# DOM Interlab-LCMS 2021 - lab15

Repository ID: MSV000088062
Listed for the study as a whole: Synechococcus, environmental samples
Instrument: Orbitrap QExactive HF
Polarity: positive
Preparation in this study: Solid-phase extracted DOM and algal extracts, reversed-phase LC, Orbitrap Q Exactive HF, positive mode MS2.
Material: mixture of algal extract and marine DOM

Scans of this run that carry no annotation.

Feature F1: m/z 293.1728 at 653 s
Very strong, 70-100%: [293.1736]
Weak, 0-10%: [107.0863 145.1018 159.0812 173.0966 187.1126 195.1177 201.0920 205.1020 207.1171 215.1076 218.2225 219.1025 219.1165 219.1387 223.1122 223.1490 233.0821 233.0969 233.1181 233.1334 233.1549 237.1272 247.1116 247.1493 251.1068 251.1429 261.1130 261.1494 265.0866 265.1222 265.1588 275.1080 275.1439 275.2017 278.1309]

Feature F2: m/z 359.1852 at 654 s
Very strong, 70-100%: [359.1820]
Medium, 10-30%: [299.1637]
Weak, 0-10%: [107.0859 171.1167 173.0963 197.1325 199.1119 211.1117 213.1272 215.1066 215.1431 225.1274 239.1064 239.1433 243.1017 253.1221 253.1586 257.1156 257.1532 267.1017 267.1376 271.1333 271.1686 281.1183 281.1537 285.1118 285.1484 299.1270 313.1424 313.1784 327.1214 327.1581 327.1938 341.1369 341.1744 341.2090]

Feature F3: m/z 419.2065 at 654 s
Very strong, 70-100%: [419.2047]
Weak, 0-10%: [81.0705 107.0860 121.1014 123.0807 137.0459 145.1012 149.0964 157.1013 159.0804 173.0962 195.1171 197.0963 211.1118 225.0912 225.1279 227.1065 237.1271 239.1065 253.1225 263.1437 267.1015 267.1388 281.1176 281.1536 285.1118 295.1332 299.1278 299.1640 303.3397 327.1590 359.1482 359.1821 387.1440 387.1802 401.1967]

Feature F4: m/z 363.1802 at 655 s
Very strong, 70-100%: [363.1768]
Medium, 10-30%: [303.1371]
Weak, 0-10%: [119.0858 123.0804 145.1008 161.0957 163.0750 173.0962 187.1118 189.0907 197.0961 199.1118 201.0911 211.1117 215.1068 225.0914 229.1220 239.1060 243.1010 243.1378 253.1218 257.1162 261.1266 267.1367 271.1316 275.1427 285.1488 289.1417 303.1000 303.1208 303.1577 303.1739 331.1149 331.1515 331.1889 335.1650]

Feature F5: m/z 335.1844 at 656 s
Very strong, 70-100%: [335.1829]
Weak, 0-10%: [159.1168 169.1010 173.0960 187.1118 201.0909 211.1114 215.1069 215.1431 229.1226 233.1324 243.1021 243.1380 247.1115 247.1327 247.1479 257.1169 257.1531 261.1272 261.1484 261.1638 275.1071 275.1272 275.1429 275.1611 275.1797 279.1382 289.1217 289.1586 291.1377 293.1161 293.1537 303.1590 307.1331 307.1692 317.1538]

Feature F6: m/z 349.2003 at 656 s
Very strong, 70-100%: [349.1989]
Weak, 0-10%: [145.1012 173.0961 183.1167 187.1119 197.0962 201.0905 201.1272 211.1122 215.1068 217.8868 225.1272 229.1222 243.1018 243.1381 257.1176 257.1525 261.1267 261.1631 271.1332 271.1696 275.1414 275.1627 289.1058 289.1214 289.1421 289.1581 289.1787 303.3306 307.1702 317.1363 317.1714 321.1485 321.1864 331.1522 331.1895]

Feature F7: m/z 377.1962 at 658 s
Very strong, 70-100%: [377.1935]
Weak, 0-10%: [107.0859 145.1012 157.1011 159.1165 173.0960 175.0753 183.1174 201.0907 211.1113 225.1278 229.1228 239.1066 239.1429 243.1013 243.1386 257.1176 257.1532 267.1373 271.1323 271.1687 285.1115 285.1479 299.1268 299.1635 303.1582 309.1485 317.1376 317.1534 317.1739 317.1909 327.1580 345.1323 345.1668 349.1797 359.1826]

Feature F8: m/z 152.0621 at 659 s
Very strong, 70-100%: [152.0623]
Weak, 0-10%: [82.9373 96.0895 106.0741 110.0685 110.1054 120.1032 123.0806 124.0842 124.1202 128.0704 134.1048]

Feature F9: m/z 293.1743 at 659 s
Very strong, 70-100%: [293.1729]
Weak, 0-10%: [95.0860 145.1013 159.1171 173.0962 187.1119 195.1167 201.0913 205.1013 209.0964 209.1324 215.1066 219.1026 219.1165 223.1123 233.0964 233.1175 233.1326 233.1530 237.0911 237.1272 247.1111 247.1483 249.1281 251.1063 251.1427 261.1139 261.1487 265.1224 265.1590 265.1797 275.1068 275.1432 275.2003 278.1308 279.0798]

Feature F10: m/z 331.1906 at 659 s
Very strong, 70-100%: [331.1891]
Medium, 10-30%: [203.1067 271.1330]
Weak, 0-10%: [157.1015 159.0805 169.1013 171.0807 171.1169 173.0962 175.0157 183.1171 187.1121 197.0962 197.1326 211.1118 211.1482 215.1070 225.1274 227.1432 229.1224 239.1066 239.1431 243.1009 243.1382 253.1224 253.1585 257.1175 257.1538 271.0971 271.1690 285.1487 285.1850 299.1277 299.1641 313.1426 313.1795]

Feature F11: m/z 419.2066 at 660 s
Very strong, 70-100%: [419.2044]
Weak, 0-10%: [119.0859 123.0807 135.0805 137.0459 145.1012 147.0805 161.0960 169.1013 173.0962 187.1118 201.0909 219.2028 225.1277 239.1432 249.1277 253.1222 257.1175 267.1377 281.1537 285.1483 295.1327 299.1276 299.1640 303.3319 309.1483 313.1432 327.1588 341.1376 341.1748 345.1694 359.1479 359.1847 387.1422 387.1800 401.1952]

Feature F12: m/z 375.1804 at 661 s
Very strong, 70-100%: [375.1786]
Weak, 0-10%: [85.0654 107.0859 119.0859 171.1166 173.0963 185.0963 185.1327 199.1120 209.0962 209.1322 213.0911 213.1280 227.1064 227.1432 237.1275 241.1224 255.1024 255.1381 265.1222 269.1178 269.1536 283.0959 283.1327 283.1691 287.1635 297.1122 297.1493 301.1421 315.1196 315.1563 315.1917 329.1729 343.1536 343.1893 357.1659]

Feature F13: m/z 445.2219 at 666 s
Very strong, 70-100%: [445.2202]
Weak, 0-10%: [95.0860 107.0860 109.1015 119.0860 121.1014 133.1013 157.1014 161.0961 171.1169 177.0910 211.1122 213.0914 215.1072 219.0045 225.1280 229.1224 237.1274 251.1432 279.1379 283.1328 293.1538 303.3298 321.1486 325.1432 325.1801 339.1955 353.1754 367.1902 385.1643 385.2014 413.1590 413.1971 413.2341 427.2116 427.2495]

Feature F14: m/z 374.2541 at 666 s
Very strong, 70-100%: [303.3336 314.1801 342.1378 342.1728 356.1949]
Strong, 30-70%: [69.0342 70.0659 85.0653 93.0704 95.0862 108.0893 121.1015 131.0702 155.0853 157.1011 173.0954 220.2714 220.2817 226.1306 240.1463 254.1271 256.1408 268.1428 270.2784 272.1373 282.1209 282.1573 289.7990 296.1360 296.1721 300.1661 314.1440 342.2059 356.1555 356.2242 356.2568]

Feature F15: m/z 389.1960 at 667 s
Very strong, 70-100%: [389.1943]
Weak, 0-10%: [133.1015 145.1014 149.0962 161.0963 173.0962 189.0912 197.1326 199.1118 209.1330 213.1274 223.1114 225.1276 227.1067 237.1275 241.1226 251.1067 251.1434 255.1022 265.1226 269.1178 269.1534 279.1383 283.1328 283.1699 297.1118 297.1494 311.1277 311.1635 315.1569 329.1365 329.1727 343.1906 357.1323 357.1690 371.1818]

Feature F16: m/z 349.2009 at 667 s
Very strong, 70-100%: [349.1990]
Weak, 0-10%: [107.0861 119.0859 133.1015 145.1012 147.0807 157.1013 171.1169 173.0961 187.1121 211.1115 215.1070 225.1276 229.1226 243.1388 247.1124 247.1483 257.1176 257.1536 261.1275 271.1329 275.1274 275.1432 289.1224 289.1429 289.1591 289.1793 303.1745 307.1337 307.1709 317.1362 317.1726 321.1497 321.1861 331.1694 331.1901]

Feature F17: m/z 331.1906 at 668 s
Very strong, 70-100%: [331.1888]
Medium, 10-30%: [271.1330 271.1694]
Weak, 0-10%: [169.1014 171.1170 173.0963 177.0910 183.1170 187.1120 197.0965 197.1326 201.1275 211.1120 211.1481 213.1275 215.1069 215.1430 225.1275 229.1228 239.1066 239.1432 243.1011 243.1379 253.1224 253.1587 257.1165 257.1538 271.0970 285.1487 285.1845 295.1696 299.1267 299.1640 303.1936 313.1422 313.1786]

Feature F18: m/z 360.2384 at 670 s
Very strong, 70-100%: [226.1310 270.2790 303.3367 328.1581 342.1779]
Strong, 30-70%: [61.9253 75.8725 95.0862 133.1016 183.1165 187.1113 204.1113 212.1160 219.1382 236.1512 268.1430 282.1564 286.1504 300.1660 308.0777 314.1826 328.2278]

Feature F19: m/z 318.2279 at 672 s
Very strong, 70-100%: [277.1403 286.1803 303.0455 303.3330]
Strong, 30-70%: [60.0452 212.1161 212.1517 216.1102 219.1573 219.1695 244.1419 258.1582 272.1734 300.1673 300.2891]
Medium, 10-30%: [106.0867 137.1214 140.9791 174.0993 184.1203 200.1153 202.1310 244.1197 258.1349 276.1678 286.1142 286.1451 290.1815 300.2690]

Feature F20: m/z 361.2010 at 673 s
Very strong, 70-100%: [361.1994]
Medium, 10-30%: [301.1421]
Weak, 0-10%: [107.0857 135.0803 145.1010 157.1008 161.0957 171.1169 185.0960 187.1120 199.1119 201.0907 209.1318 213.0901 213.1277 223.1114 227.1067 227.1431 237.1266 241.1222 241.1576 255.1377 269.1178 269.1535 273.1470 283.1326 283.1700 287.1267 287.1630 301.1217 301.1788 315.1565 329.1364 329.1733 343.1519 343.1885]

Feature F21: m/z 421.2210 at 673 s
Very strong, 70-100%: [421.2202]
Weak, 0-10%: [69.0707 81.0707 93.0705 95.0861 107.0861 109.0653 109.1018 119.0860 121.0401 137.0966 149.0965 153.0659 159.0806 159.1172 161.0965 173.0963 173.1330 199.1118 211.1120 213.0914 213.1277 215.1069 223.1125 223.1478 225.1280 237.1275 249.1276 251.1437 259.1331 269.1174 303.3451 333.1858 361.1803 403.1898 403.2602]

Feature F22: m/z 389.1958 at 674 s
Very strong, 70-100%: [389.1938]
Weak, 0-10%: [81.0706 95.0861 107.0860 121.1015 133.1015 147.1169 161.0962 171.1171 183.1169 185.0961 187.1119 211.1118 213.1276 221.1171 223.1121 227.1066 241.1224 251.1432 255.1019 255.1378 269.1168 269.1541 283.1329 283.1694 297.1116 297.1469 311.1646 315.1571 329.1350 329.1718 339.1591 357.1304 357.1685 357.2058 371.1816]

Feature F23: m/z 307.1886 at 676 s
Very strong, 70-100%: [307.1879]
Weak, 0-10%: [95.0861 119.0857 145.1012 149.0960 151.1117 159.1167 173.0960 187.1119 215.1064 219.1167 221.1323 223.1115 229.1588 233.1171 233.1324 237.1273 247.0966 247.1115 247.1326 247.1479 251.1428 261.1274 261.1637 263.1432 265.1230 265.1593 275.1645 275.1993 279.1012 279.1376 279.1743 289.1216 289.1587 289.1795 303.3326]

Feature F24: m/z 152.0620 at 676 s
Very strong, 70-100%: [152.0622]
Weak, 0-10%: [93.0701 95.0860 96.0813 96.0894 107.0860 109.0648 109.1016 110.0604 110.0688 110.1048 111.0444 124.0399 124.0477 124.0760 124.0841 124.1204 134.1048 135.1170]

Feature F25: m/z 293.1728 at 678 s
Very strong, 70-100%: [293.1726]
Weak, 0-10%: [81.0705 95.0860 107.0860 109.1014 145.1014 151.1116 159.1170 173.0963 173.1327 201.0912 209.0964 209.1327 219.1170 221.1323 223.1118 233.0961 233.1174 233.1328 233.1532 237.1273 247.1121 247.1483 249.1275 249.1637 251.1069 251.1432 261.1124 261.1485 265.1223 265.1582 265.1789 275.1432 275.1643 275.1991 278.1314]

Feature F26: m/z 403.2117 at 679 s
Very strong, 70-100%: [403.2096]
Weak, 0-10%: [81.0705 95.0860 99.0444 107.0859 119.0858 121.0648 121.1014 131.0855 133.1013 147.0806 163.0753 173.0962 175.0752 187.1120 199.1120 201.0911 201.1272 209.1323 211.1118 225.1275 237.1274 239.1431 265.1217 269.1163 269.1537 297.1480 311.1268 311.1636 325.1421 329.1748 343.1531 343.1872 357.1682 371.1482 371.1839]

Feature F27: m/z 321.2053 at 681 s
Very strong, 70-100%: [321.2038]
Weak, 0-10%: [93.0705 121.1015 143.0856 145.1012 173.0958 173.1326 187.1115 201.0912 215.1067 219.1171 229.1230 233.1324 237.1282 243.1384 247.1108 247.1331 247.1483 261.1120 261.1272 261.1484 261.1639 265.1217 275.1428 275.1772 279.1384 279.1750 289.1426 289.1602 289.1800 293.1169 293.1537 293.1902 303.1404 303.1748 303.2793]

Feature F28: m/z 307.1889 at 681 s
Very strong, 70-100%: [307.1879]
Weak, 0-10%: [95.0859 147.0805 149.0960 151.1118 169.1009 183.1168 187.1113 191.1428 195.1167 219.1166 219.1363 223.1115 233.1322 237.1272 247.1116 247.1330 247.1480 247.1692 251.1425 261.1270 261.1636 263.1428 265.1223 265.1587 271.1691 275.1274 275.1646 275.2006 279.1013 279.1377 279.1746 289.1218 289.1586 289.1789 303.3419]

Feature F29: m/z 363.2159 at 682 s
Very strong, 70-100%: [363.2148]
Weak, 0-10%: [81.0706 95.0860 107.0860 131.0858 145.1012 159.0805 159.1169 161.0962 163.0753 175.1118 187.1120 211.1118 213.1273 225.1268 229.1224 243.1018 243.1385 253.1224 257.1174 261.1281 271.1329 275.1434 289.1222 289.1591 303.1383 303.1591 303.1750 303.3378 317.1540 317.1908 331.1510 331.1876 335.1648 335.2006 345.1852]

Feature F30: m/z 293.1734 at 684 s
Very strong, 70-100%: [293.1737]
Weak, 0-10%: [81.0706 95.0860 105.0704 109.1017 119.0860 123.0806 145.1012 149.0963 151.1117 163.1119 173.0961 187.1119 195.1171 219.1022 219.1174 223.1120 233.0966 233.1180 233.1331 233.1529 237.1280 247.1123 247.1488 249.1273 251.1069 251.1432 261.1485 265.1225 265.1594 265.1805 275.1438 275.1648 275.1807 275.1987 278.1299]
